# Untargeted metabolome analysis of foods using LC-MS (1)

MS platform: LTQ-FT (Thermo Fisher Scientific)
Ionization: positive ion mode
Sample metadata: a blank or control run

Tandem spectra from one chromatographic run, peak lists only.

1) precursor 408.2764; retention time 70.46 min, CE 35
390.6609 ... 1000
341.3351 ... 694
346.8889 ... 667
391.4450 ... 595
359.3363 ... 387
185.1968 ... 349
282.8849 ... 327
259.0806 ... 311
163.0839 ... 226
279.3188 ... 158

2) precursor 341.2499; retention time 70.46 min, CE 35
323.3400 ... 1000
247.2675 ... 52
135.1216 ... 49
305.2569 ... 33

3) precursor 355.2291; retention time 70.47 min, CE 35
337.3121 ... 1000
313.7350 ... 146
243.1537 ... 35

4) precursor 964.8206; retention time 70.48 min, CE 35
923.5434 ... 1000
848.8124 ... 413

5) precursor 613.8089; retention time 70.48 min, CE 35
342.1331 ... 1000
533.2812 ... 648
408.8705 ... 615
508.1540 ... 568
559.3047 ... 562
469.6995 ... 427
595.6827 ... 364

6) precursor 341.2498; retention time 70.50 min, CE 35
323.3445 ... 1000
305.1328 ... 44
294.9309 ... 34

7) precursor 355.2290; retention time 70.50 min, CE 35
337.2998 ... 1000
313.8864 ... 198
243.0439 ... 55
319.2138 ... 55
331.6850 ... 43

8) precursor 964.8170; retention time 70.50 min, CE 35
946.9444 ... 1000
366.7210 ... 936
698.4302 ... 719

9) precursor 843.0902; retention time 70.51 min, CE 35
836.6564 ... 1000
796.2038 ... 569
775.6596 ... 470
807.4953 ... 441
825.3671 ... 402
433.2755 ... 371
638.0948 ... 359
824.1608 ... 320
708.1609 ... 287
750.8948 ... 161

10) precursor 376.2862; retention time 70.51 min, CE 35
341.3459 ... 1000
359.2961 ... 667
358.3559 ... 601
340.3981 ... 273
181.1202 ... 271
195.0716 ... 240
304.2322 ... 173
272.9826 ... 169
153.1066 ... 166
140.9842 ... 133

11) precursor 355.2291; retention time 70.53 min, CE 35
337.2578 ... 1000
313.9526 ... 208
267.0512 ... 58
285.3291 ... 34
297.3672 ... 30

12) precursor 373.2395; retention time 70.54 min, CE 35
355.1367 ... 1000
281.1386 ... 329
337.1862 ... 204
265.1804 ... 179
201.1832 ... 158
279.2120 ... 156
183.2146 ... 118
186.9501 ... 87
319.1375 ... 73
331.9516 ... 73

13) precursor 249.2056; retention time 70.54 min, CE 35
172.8391 ... 1000
230.9600 ... 133
116.9009 ... 128
174.8513 ... 98
191.0246 ... 32

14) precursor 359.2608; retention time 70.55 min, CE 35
341.2463 ... 1000
251.0779 ... 207
265.2977 ... 88
312.9488 ... 80
327.9339 ... 47
182.9843 ... 42
342.1340 ... 37
225.1794 ... 37
146.8674 ... 33
243.0390 ... 31

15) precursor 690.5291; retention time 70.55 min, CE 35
654.9252 ... 1000
672.4732 ... 623
513.4331 ... 463
511.3469 ... 135

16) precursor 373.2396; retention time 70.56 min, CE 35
355.3122 ... 1000
265.3143 ... 221
337.3782 ... 170
281.3051 ... 169
327.3339 ... 75
323.8806 ... 52
116.8676 ... 42
201.0588 ... 37
310.2605 ... 36
253.2310 ... 32

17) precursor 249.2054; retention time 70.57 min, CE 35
172.9187 ... 1000
231.0464 ... 137
116.8521 ... 79
174.8693 ... 75
221.2447 ... 46

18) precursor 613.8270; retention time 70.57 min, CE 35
418.8884 ... 1000
343.4213 ... 488
595.1522 ... 437
373.2249 ... 308
446.2287 ... 304
278.9807 ... 247
468.3612 ... 230
527.3145 ... 226
555.9120 ... 197
309.3251 ... 182

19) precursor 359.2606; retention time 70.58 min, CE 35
341.3099 ... 1000
251.2307 ... 190
265.2107 ... 80
323.3443 ... 70
310.1568 ... 43
312.8738 ... 31
315.0038 ... 30

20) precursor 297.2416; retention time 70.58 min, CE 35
279.1487 ... 1000
239.2853 ... 115
261.3181 ... 74
280.1829 ... 50
197.0115 ... 46
221.1811 ... 36
237.2321 ... 32

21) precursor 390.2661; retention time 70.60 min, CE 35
341.2974 ... 1000
355.2017 ... 957
359.1879 ... 385
373.1570 ... 357
354.1958 ... 108
337.2031 ... 63
273.2961 ... 52
142.9839 ... 35

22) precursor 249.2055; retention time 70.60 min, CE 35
172.9654 ... 1000
174.8471 ... 190
231.0440 ... 141
116.9443 ... 132

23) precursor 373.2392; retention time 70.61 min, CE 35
355.2015 ... 1000
279.2092 ... 128
281.3160 ... 75
265.3033 ... 58
327.3551 ... 55
359.6657 ... 43
199.0869 ... 43
313.3721 ... 38
328.9905 ... 35
115.0854 ... 32

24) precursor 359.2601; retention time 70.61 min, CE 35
341.2159 ... 1000
251.2570 ... 110
247.3064 ... 86
323.2876 ... 85
265.1656 ... 84
310.1346 ... 37
342.0943 ... 31

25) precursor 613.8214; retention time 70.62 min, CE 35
568.2737 ... 1000
401.3474 ... 428
516.9647 ... 364
529.1697 ... 350
569.0521 ... 333
416.2779 ... 301
571.8699 ... 291
383.0435 ... 270
507.6630 ... 233
596.0571 ... 210

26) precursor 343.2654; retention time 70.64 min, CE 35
325.3209 ... 1000
307.0325 ... 33

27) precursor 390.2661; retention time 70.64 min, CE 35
341.2965 ... 1000
355.0840 ... 914
373.1480 ... 484
372.1423 ... 186
358.9256 ... 144
336.8656 ... 101
370.8145 ... 92
381.1634 ... 57
344.3629 ... 48
349.1566 ... 41

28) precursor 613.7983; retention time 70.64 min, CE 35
604.8510 ... 1000
527.2208 ... 917
329.2823 ... 706
579.5551 ... 670
417.9172 ... 446
365.1528 ... 385
539.7226 ... 344
420.7391 ... 337
577.5785 ... 303
542.2006 ... 288

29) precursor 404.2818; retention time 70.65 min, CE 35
355.1511 ... 1000
337.2455 ... 590
251.0914 ... 61
274.2907 ... 44
395.2003 ... 43

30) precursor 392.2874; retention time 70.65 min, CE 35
356.0316 ... 1000
149.0968 ... 954
343.3822 ... 725
280.3235 ... 695
127.1626 ... 691
350.3976 ... 454
179.1686 ... 399
166.9331 ... 330
260.3147 ... 281
357.3698 ... 265

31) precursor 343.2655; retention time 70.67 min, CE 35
325.2780 ... 1000
307.2742 ... 63

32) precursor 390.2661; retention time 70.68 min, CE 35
341.2262 ... 1000
355.0662 ... 769
373.1280 ... 454
359.0843 ... 223
372.0564 ... 113
215.1779 ... 85
358.3903 ... 47
327.0666 ... 40
337.1213 ... 39
328.0226 ... 39

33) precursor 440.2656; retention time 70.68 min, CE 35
422.1055 ... 1000
340.2440 ... 360
387.1578 ... 358
399.0243 ... 296
277.2864 ... 243
389.2321 ... 234
354.2203 ... 209
245.2232 ... 202
404.4767 ... 191
423.0359 ... 185

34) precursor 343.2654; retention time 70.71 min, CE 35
325.3460 ... 1000

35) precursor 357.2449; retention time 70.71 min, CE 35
339.2287 ... 1000
321.2253 ... 45
315.7743 ... 42
181.2181 ... 36

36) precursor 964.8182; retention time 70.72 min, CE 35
945.6821 ... 1000
946.7928 ... 427
758.5460 ... 397
883.5139 ... 159
920.9610 ... 157
389.8837 ... 142

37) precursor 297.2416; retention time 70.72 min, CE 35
279.1788 ... 1000
261.1365 ... 87
239.0919 ... 81
237.1725 ... 64
243.2945 ... 45
109.0459 ... 34
255.7603 ... 33

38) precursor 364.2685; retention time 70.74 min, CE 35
346.1928 ... 1000
155.1077 ... 349
295.3390 ... 271
347.1390 ... 242
277.2450 ... 214
327.9917 ... 198
146.9902 ... 161
287.1046 ... 113
142.9634 ... 101
118.9548 ... 96

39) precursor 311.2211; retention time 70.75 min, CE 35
293.1760 ... 1000
275.1813 ... 124
252.8371 ... 94
251.0432 ... 49
153.0454 ... 46
265.3230 ... 43
269.1667 ... 42
223.2120 ... 31
155.0980 ... 31
179.0300 ... 31

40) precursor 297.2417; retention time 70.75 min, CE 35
279.1755 ... 1000
239.1991 ... 139
261.2381 ... 117
197.0276 ... 76
237.1236 ... 59
233.0654 ... 48
265.0929 ... 39
225.1013 ... 39
186.9897 ... 38
203.1065 ... 30

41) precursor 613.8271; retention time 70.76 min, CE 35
325.9951 ... 1000
380.0322 ... 996
566.6904 ... 988
480.0402 ... 854
517.3464 ... 801
307.8821 ... 758
568.2513 ... 753
601.8389 ... 671
554.2158 ... 660
609.0732 ... 633

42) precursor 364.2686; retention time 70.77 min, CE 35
304.1795 ... 1000
346.1281 ... 566
315.2799 ... 536
328.8345 ... 480
139.0420 ... 471
177.1558 ... 426
136.9745 ... 373
133.0696 ... 333
179.1149 ... 305
197.2154 ... 237

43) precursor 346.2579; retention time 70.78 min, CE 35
328.1050 ... 1000
293.2613 ... 650
180.9930 ... 330
275.1690 ... 285
154.8076 ... 230
169.0638 ... 229
153.1936 ... 188
216.9840 ... 187
257.2021 ... 157
239.1163 ... 154

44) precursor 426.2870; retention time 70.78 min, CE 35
408.1374 ... 1000
297.6944 ... 492
409.0948 ... 449
313.2620 ... 299
411.2078 ... 249
339.3538 ... 224
385.3288 ... 182
382.3120 ... 147
294.3354 ... 129
354.1766 ... 123

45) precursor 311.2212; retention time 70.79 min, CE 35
293.1849 ... 1000
275.2377 ... 114
251.1780 ... 56
253.1899 ... 54
265.2202 ... 32

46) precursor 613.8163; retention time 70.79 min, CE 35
316.4264 ... 1000
433.2534 ... 329
307.7061 ... 321

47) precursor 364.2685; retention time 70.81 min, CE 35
346.4021 ... 1000
121.1312 ... 365
323.3123 ... 298
134.9769 ... 290
259.1273 ... 225
113.0747 ... 198
277.3205 ... 183
328.7176 ... 178
276.2368 ... 171
295.2208 ... 166

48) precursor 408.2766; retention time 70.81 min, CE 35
147.9274 ... 1000
390.4709 ... 895
240.9059 ... 505
372.7801 ... 494
225.1094 ... 469
265.2415 ... 351
201.1251 ... 263
232.7641 ... 193
312.1693 ... 179
337.3901 ... 91

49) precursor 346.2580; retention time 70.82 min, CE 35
293.1913 ... 1000
275.2492 ... 871
253.2031 ... 744
328.6981 ... 711
327.9511 ... 685
235.2071 ... 632
223.1987 ... 462
207.2543 ... 298
145.1448 ... 293
168.9296 ... 272

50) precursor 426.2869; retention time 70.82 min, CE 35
384.8764 ... 1000
409.2124 ... 695
390.8998 ... 657
408.3674 ... 413
292.2880 ... 301
154.2001 ... 182
339.3944 ... 118
395.6988 ... 106

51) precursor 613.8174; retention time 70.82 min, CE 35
596.3892 ... 1000
581.7426 ... 504
595.3814 ... 428
512.2051 ... 209
425.0245 ... 94

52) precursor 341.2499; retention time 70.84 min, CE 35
323.2299 ... 1000
247.2522 ... 64
305.2072 ... 36

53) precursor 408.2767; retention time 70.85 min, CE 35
390.2862 ... 1000
299.1926 ... 513
341.2020 ... 387
387.8669 ... 378
391.1883 ... 289
235.1498 ... 223
198.9898 ... 210
376.7598 ... 206
337.0921 ... 190
323.2365 ... 187

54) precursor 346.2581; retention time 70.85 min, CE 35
293.0447 ... 1000
328.9836 ... 653
158.9647 ... 507
191.0843 ... 495
216.8304 ... 432
227.1053 ... 416
175.0919 ... 406
310.9456 ... 387
199.1800 ... 381
241.1588 ... 370

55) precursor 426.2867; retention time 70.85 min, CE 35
367.3716 ... 1000
413.6880 ... 894
366.1697 ... 688
310.2167 ... 637
172.0099 ... 621
369.0828 ... 548
295.2052 ... 511
391.4603 ... 449
385.3325 ... 420
409.1633 ... 417

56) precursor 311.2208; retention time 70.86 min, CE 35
293.2900 ... 1000
275.2559 ... 111
223.2244 ... 44
265.3079 ... 38

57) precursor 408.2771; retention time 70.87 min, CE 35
390.2962 ... 1000
372.7080 ... 214
391.0170 ... 134
355.1214 ... 121
319.2917 ... 116
263.7574 ... 94
231.0781 ... 78
238.1837 ... 77
359.0234 ... 75
164.9800 ... 73

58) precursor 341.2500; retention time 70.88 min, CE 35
323.2844 ... 1000
247.2773 ... 48
305.3234 ... 41

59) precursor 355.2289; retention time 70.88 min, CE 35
337.3578 ... 1000
313.9960 ... 229
336.7563 ... 121
313.3641 ... 64
319.3221 ... 55
261.2327 ... 43

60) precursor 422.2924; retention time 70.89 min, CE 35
337.3432 ... 1000
404.8577 ... 801
297.1398 ... 672
355.1916 ... 447
391.1538 ... 430
386.9340 ... 402
265.2668 ... 300
283.1825 ... 275
269.0502 ... 241
241.1609 ... 236

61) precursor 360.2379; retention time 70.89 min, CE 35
342.2493 ... 1000
324.9498 ... 982
351.0534 ... 674
223.1990 ... 452
329.0788 ... 409
311.1285 ... 295
220.9292 ... 288
231.0752 ... 288
293.3659 ... 271
211.0556 ... 252

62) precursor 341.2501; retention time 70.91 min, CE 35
323.1751 ... 1000
305.2282 ... 153
247.1296 ... 148
323.7937 ... 107
295.1825 ... 80
192.1741 ... 60
109.0608 ... 49

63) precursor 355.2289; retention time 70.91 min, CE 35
337.2079 ... 1000
319.2941 ... 43

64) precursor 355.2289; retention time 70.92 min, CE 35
339.3461 ... 1000
321.2687 ... 112
263.1738 ... 49
161.2088 ... 35

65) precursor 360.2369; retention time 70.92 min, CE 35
342.2828 ... 1000
343.1646 ... 414
311.0555 ... 199
341.2560 ... 175
235.1828 ... 167
275.2748 ... 162
251.2696 ... 161
284.7050 ... 115
315.3113 ... 112
350.8905 ... 108

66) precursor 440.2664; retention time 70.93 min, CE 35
257.2568 ... 1000
241.0517 ... 873
422.9591 ... 442
405.0862 ... 402
208.8068 ... 309
422.3296 ... 308

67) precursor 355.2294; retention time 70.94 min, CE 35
337.2705 ... 1000
313.8531 ... 184
259.1057 ... 68
271.1559 ... 49
173.0691 ... 38
242.9510 ... 37
122.9027 ... 33

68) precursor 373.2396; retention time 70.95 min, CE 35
355.2426 ... 1000
364.4514 ... 128
326.8558 ... 112
322.7820 ... 95
337.3745 ... 82
345.2216 ... 69
338.2718 ... 65
174.9202 ... 59
329.9761 ... 57
215.0466 ... 49

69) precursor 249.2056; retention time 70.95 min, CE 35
172.8946 ... 1000
116.9596 ... 292
114.9208 ... 247
174.9764 ... 147
231.1398 ... 139
100.9930 ... 76
221.0979 ... 54
158.9882 ... 44
149.0115 ... 38

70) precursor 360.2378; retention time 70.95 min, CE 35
341.7616 ... 1000
252.1802 ... 569
289.3257 ... 505
275.1624 ... 402
209.0208 ... 358
325.1240 ... 300
240.8209 ... 288
249.2288 ... 272
227.2324 ... 252
239.2047 ... 238

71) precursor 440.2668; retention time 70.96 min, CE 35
422.3178 ... 1000
356.9499 ... 493
393.4321 ... 354
225.1895 ... 240
128.8865 ... 213
364.1111 ... 212
387.0638 ... 195
411.1929 ... 111
353.3259 ... 92
399.0580 ... 76

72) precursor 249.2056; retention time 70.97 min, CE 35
172.8750 ... 1000
174.8640 ... 187
231.0690 ... 152
132.8511 ... 47
192.8470 ... 45
159.0803 ... 37
100.9315 ... 32

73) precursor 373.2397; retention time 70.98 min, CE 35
355.2578 ... 1000
279.3384 ... 277
286.7144 ... 261
233.0767 ... 197
135.0437 ... 106
265.1705 ... 61
181.0260 ... 60
158.9066 ... 58
271.3083 ... 55
367.9247 ... 50

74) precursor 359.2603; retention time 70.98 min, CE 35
341.2179 ... 1000
251.1754 ... 96
342.2372 ... 43
264.8805 ... 42
313.3365 ... 34
315.2174 ... 32
309.7414 ... 31

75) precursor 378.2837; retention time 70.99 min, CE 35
343.0192 ... 1000
217.0503 ... 599
145.1035 ... 529
361.1805 ... 528
289.1627 ... 377
237.1898 ... 345
329.1160 ... 323
197.0477 ... 304
366.2325 ... 304
162.9017 ... 253

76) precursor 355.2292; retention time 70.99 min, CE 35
339.3298 ... 1000
321.1202 ... 146
244.9913 ... 81
203.1844 ... 38
173.1299 ... 37
188.9480 ... 35
154.1117 ... 35
184.8783 ... 32
315.9590 ... 30

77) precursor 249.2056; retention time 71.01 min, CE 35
172.9565 ... 1000
174.8598 ... 131
231.1331 ... 130
230.2684 ... 31
132.8653 ... 30

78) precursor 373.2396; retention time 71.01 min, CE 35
355.1402 ... 1000
277.2610 ... 290
185.0557 ... 143
337.3907 ... 135
281.2680 ... 133
230.0847 ... 121
225.2420 ... 79
241.2465 ... 58
309.0102 ... 50
221.2355 ... 35

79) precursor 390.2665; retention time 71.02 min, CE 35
355.1773 ... 1000
341.3674 ... 859
373.2339 ... 365
191.0568 ... 111
371.6587 ... 79
359.0848 ... 64
337.1103 ... 42
353.8947 ... 39
255.1880 ... 36
313.8479 ... 36

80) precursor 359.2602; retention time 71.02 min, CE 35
341.3497 ... 1000
265.1382 ... 252
310.1378 ... 165
251.1987 ... 110
317.9476 ... 97
224.9774 ... 92
323.3432 ... 45
318.9769 ... 34

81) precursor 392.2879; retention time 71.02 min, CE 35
166.8562 ... 1000
149.0182 ... 729
149.8187 ... 504
374.8015 ... 498
361.1398 ... 458
279.8829 ... 390
278.7979 ... 293
343.0720 ... 272
351.2272 ... 191
356.2398 ... 183

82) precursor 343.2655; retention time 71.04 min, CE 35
325.3444 ... 1000
307.1313 ... 46

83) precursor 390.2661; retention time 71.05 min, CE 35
341.1586 ... 1000
373.0935 ... 363
355.0447 ... 303
359.3149 ... 36
358.3043 ... 36
371.4341 ... 30

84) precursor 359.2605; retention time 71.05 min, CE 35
341.2288 ... 1000
323.3603 ... 134
251.2984 ... 97
341.8679 ... 58
350.7978 ... 55
315.0869 ... 50
285.1695 ... 46
239.2615 ... 44
310.1312 ... 39
205.2345 ... 37

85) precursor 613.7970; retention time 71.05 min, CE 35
578.2967 ... 1000
595.1702 ... 791
608.0810 ... 689
423.3360 ... 470
577.5142 ... 383
413.4719 ... 248
553.6353 ... 222
539.3492 ... 122
569.4196 ... 121
596.0718 ... 117

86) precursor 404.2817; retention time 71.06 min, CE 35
355.2147 ... 1000
337.0964 ... 456
386.8307 ... 136
395.1461 ... 119
350.9523 ... 65

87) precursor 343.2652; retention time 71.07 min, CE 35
325.2225 ... 1000
326.0146 ... 39

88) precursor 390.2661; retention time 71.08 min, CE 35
355.2027 ... 1000
341.2530 ... 881
373.0414 ... 350
265.3152 ... 90
358.9355 ... 70
255.0344 ... 67
327.1141 ... 64
324.8336 ... 53
337.2704 ... 47
167.0272 ... 32

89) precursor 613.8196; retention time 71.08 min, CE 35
558.0529 ... 1000
310.8522 ... 908
547.1768 ... 654
442.0643 ... 537
559.4990 ... 413
596.2741 ... 305
522.2346 ... 210
469.5512 ... 139
588.3663 ... 127
531.9576 ... 112

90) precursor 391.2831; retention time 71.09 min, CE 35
149.0268 ... 1000
280.0101 ... 798
343.0175 ... 783
166.9484 ... 747
373.9668 ... 505
325.2405 ... 408
279.0544 ... 401
167.7931 ... 387
343.6678 ... 287
136.8744 ... 276

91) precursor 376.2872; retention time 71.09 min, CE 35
367.6597 ... 1000
358.4020 ... 828
291.2690 ... 636
227.2538 ... 628
357.3237 ... 604
193.0845 ... 565
326.9724 ... 563
345.1851 ... 528
359.2229 ... 509
197.0231 ... 492

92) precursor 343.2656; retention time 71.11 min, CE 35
325.3110 ... 1000
326.0435 ... 31

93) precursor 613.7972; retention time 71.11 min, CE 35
595.0181 ... 1000
324.1733 ... 815
444.8154 ... 345
595.9706 ... 289
528.3146 ... 252

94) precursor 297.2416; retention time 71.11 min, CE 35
279.3147 ... 1000
239.0668 ... 133
261.1992 ... 66
251.1682 ... 54
221.0679 ... 47
197.1165 ... 47
256.7144 ... 44
167.0683 ... 43
153.1001 ... 43
120.9251 ... 32

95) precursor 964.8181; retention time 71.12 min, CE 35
902.9042 ... 1000
614.1747 ... 948
358.8381 ... 860
946.1602 ... 661
568.3610 ... 381
732.8206 ... 305

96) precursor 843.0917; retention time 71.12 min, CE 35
824.7997 ... 1000
834.8669 ... 704
719.1159 ... 523
680.4547 ... 450
760.6678 ... 325
576.3533 ... 188
578.9468 ... 187
368.8276 ... 174
343.7011 ... 172
616.2776 ... 115

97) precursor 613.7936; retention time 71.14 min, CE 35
595.0693 ... 1000
477.2267 ... 544
566.9818 ... 519
595.7033 ... 476
596.6831 ... 405
577.0423 ... 399
328.1776 ... 345
249.8730 ... 267
205.0977 ... 250
509.1875 ... 219

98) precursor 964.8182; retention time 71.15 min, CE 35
435.8980 ... 1000
512.5363 ... 777
947.1480 ... 644
838.2990 ... 609

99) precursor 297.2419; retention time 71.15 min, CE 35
279.2542 ... 1000
239.1196 ... 88
253.1257 ... 48
197.0641 ... 48
260.9993 ... 47
243.2310 ... 35
280.2119 ... 33
233.2296 ... 33

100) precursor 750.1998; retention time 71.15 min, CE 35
732.1020 ... 1000
739.6888 ... 537
481.9041 ... 451
597.9698 ... 336
714.0817 ... 300
379.2492 ... 225
419.3738 ... 208
269.1060 ... 192
432.3650 ... 188
546.1365 ... 108
